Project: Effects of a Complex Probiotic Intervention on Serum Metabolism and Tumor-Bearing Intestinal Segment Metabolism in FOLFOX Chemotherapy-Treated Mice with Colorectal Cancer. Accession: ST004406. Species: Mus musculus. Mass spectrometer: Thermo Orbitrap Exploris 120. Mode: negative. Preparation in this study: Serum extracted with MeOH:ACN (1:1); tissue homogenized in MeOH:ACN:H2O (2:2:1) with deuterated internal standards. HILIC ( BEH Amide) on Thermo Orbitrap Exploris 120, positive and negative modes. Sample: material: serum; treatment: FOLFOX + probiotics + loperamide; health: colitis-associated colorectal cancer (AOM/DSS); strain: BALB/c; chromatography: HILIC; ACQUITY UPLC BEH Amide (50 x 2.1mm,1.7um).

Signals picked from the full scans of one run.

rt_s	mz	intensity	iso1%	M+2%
18	295.262	9.6e6	-	-
18	585.485	9.3e6	-	-
18	583.470	7.6e6	-	-
18	430.196	5.1e6	-	-
18	533.455	4.5e6	-	-
18	509.455	3.8e6	52	-
18	237.148	3.0e6	-	-
18	213.185	2.3e6	-	-
18	281.247	1.5e9	20	2
18	279.232	1.3e9	20	-
18	283.263	5.9e8	20	2
18	561.486	5.1e7	41	-
18	537.487	4.5e7	36	-
18	864.572	3.6e7	58	23
18	535.471	3.5e7	38	-
18	301.216	3.0e7	-	-
18	559.471	2.6e7	34	-
18	840.571	2.0e7	47	-
18	892.602	1.2e7	59	-
18	293.175	1.2e7	-	-
18	129.055	9.4e6	-	-
18	842.586	9.4e6	-	-
18	774.539	9.2e6	53	-
18	750.540	6.1e6	-	-
18	747.513	5.8e6	-	-
18	1036.790	5.5e6	-	-
18	748.522	5.1e6	-	-
18	1012.790	5.0e6	74	-
18	1062.803	4.2e6	-	-
18	1084.790	4.0e6	-	-
18	1060.790	3.4e6	70	-
18	1087.809	2.4e6	-	-
18	258.240	2.4e6	-	-
18	157.123	2.3e6	-	-
19	816.572	4.8e7	49	-
19	844.602	2.8e7	56	21
19	818.587	2.1e7	32	-
19	868.603	1.7e7	45	-
19	405.226	2.9e6	-	-
20	847.577	1.9e7	45	27
